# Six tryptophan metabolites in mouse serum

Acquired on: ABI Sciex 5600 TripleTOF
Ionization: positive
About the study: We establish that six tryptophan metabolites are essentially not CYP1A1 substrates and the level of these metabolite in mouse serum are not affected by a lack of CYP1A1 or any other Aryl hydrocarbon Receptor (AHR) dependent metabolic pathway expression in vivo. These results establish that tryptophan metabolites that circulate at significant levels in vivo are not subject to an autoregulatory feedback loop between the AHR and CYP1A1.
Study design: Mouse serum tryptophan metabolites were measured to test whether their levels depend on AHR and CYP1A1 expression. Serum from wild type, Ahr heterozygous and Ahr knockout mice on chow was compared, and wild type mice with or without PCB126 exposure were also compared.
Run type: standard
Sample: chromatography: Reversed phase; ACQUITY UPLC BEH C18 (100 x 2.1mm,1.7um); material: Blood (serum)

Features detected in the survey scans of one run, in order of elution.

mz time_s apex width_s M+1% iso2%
790.5495 817 6.6e3 45 - -
407.7485 817 5.4e3 69 61 -
337.1667 817 4.1e3 81 - -
797.5815 817 3.1e3 24 - -
774.5645 817 3.0e3 17 - -
777.5447 817 3.0e3 55 90 -
849.5418 817 2.7e3 21 - -
745.5500 817 2.4e3 29 - -
650.4383 817 2.3e3 14 - -
779.5345 817 2.1e3 26 - -
748.5825 817 1.9e3 26 - -
406.7465 817 1.8e3 43 83 -
816.5578 817 1.7e3 21 - -
502.3292 817 1.4e3 31 - -
900.4966 817 1.4e3 38 - -
844.5308 817 1.4e3 26 - -
787.5284 820 4.8e3 19 68 -
802.5500 820 3.0e3 52 55 -
874.5631 820 2.8e3 24 - -
857.5914 820 2.8e3 14 - -
800.5360 820 2.8e3 29 - -
817.5773 820 2.2e3 14 - -
758.1676 820 1.8e3 48 - -
776.5483 820 1.8e3 19 - -
813.0416 820 1.7e3 76 - -
400.2731 820 1.7e3 17 - -
862.5063 820 1.6e3 52 - -
406.2484 820 1.4e3 59 - -
812.5396 822 4.0e3 10 - -
770.5681 822 4.0e3 26 47 -
420.7524 822 3.9e3 83 - -
780.0812 822 3.7e3 43 - -
872.5483 822 3.6e3 45 - -
763.5893 822 3.6e3 14 - -
799.0311 822 3.0e3 71 - -
828.5566 822 3.0e3 52 - -
801.5386 822 2.8e3 21 - -
811.5299 822 2.4e3 19 - -
402.7746 822 2.0e3 86 - -
718.5250 822 1.6e3 19 - -
791.5329 822 1.5e3 33 - -
792.0501 822 1.5e3 38 - -
746.5683 825 7.5e3 97 55 -
479.3318 825 3.8e3 107 - -
795.5696 825 3.5e3 40 - -
860.4906 825 3.3e3 24 - -
791.5641 825 3.0e3 19 - -
812.6155 825 2.8e3 26 - -
768.5506 825 2.7e3 50 - -
846.5449 825 2.6e3 19 48 -
824.5751 825 2.5e3 10 - -
809.6527 825 2.1e3 74 - -
790.0424 825 2.1e3 59 - -
842.5750 825 2.0e3 24 - -
404.2815 825 1.6e3 36 - -
505.3475 825 1.4e3 114 - -
782.5688 827 3.2e5 88 56 -
806.5671 827 3.2e4 280 51 -
822.5509 827 3.3e3 21 - -
733.5574 827 3.1e3 38 - -
775.5616 827 2.3e3 10 - -
820.5288 827 1.8e3 26 - -
799.6075 827 1.6e3 36 - -
810.5246 827 1.4e3 17 - -
126.9615 827 1.3e3 197 - -
784.5833 829 2.2e5 105 - -
774.5832 829 4.4e3 10 - -
792.5493 829 4.0e3 10 - -
757.1631 829 2.5e3 17 - -
801.0382 829 2.0e3 31 - -
784.0776 829 1.9e3 29 - -
816.5913 829 1.9e3 31 - -
369.3509 829 1.9e3 55 - -
726.5422 829 1.4e3 86 - -
765.5245 832 1.8e3 26 - -
777.5847 832 1.3e3 17 - -
410.7618 834 4.4e3 90 - -
795.6024 834 4.3e3 57 - -
831.5734 834 3.9e3 67 - -
799.5361 834 3.4e3 90 - -
823.5511 834 3.0e3 19 - -
770.6032 834 2.8e3 64 67 -
797.5889 834 2.3e3 43 - -
824.5434 834 2.3e3 31 - -
841.5769 834 2.2e3 19 - -
650.4348 834 1.7e3 19 - -
817.5653 834 1.6e3 48 - -
902.5484 834 1.6e3 19 - -
854.5675 834 1.6e3 33 - -
811.0308 834 1.4e3 50 156 -
793.5779 836 5.1e3 40 - -
812.6050 836 2.9e3 40 - -
798.5949 836 2.9e3 90 - -
795.0633 836 2.4e3 17 40 -
806.0584 836 2.2e3 7 - -
850.5862 836 2.0e3 12 - -
808.0728 836 1.3e3 45 - -
732.6154 836 1.3e3 36 - -
744.5528 839 5.2e3 31 - -
732.6072 839 2.5e3 90 - -
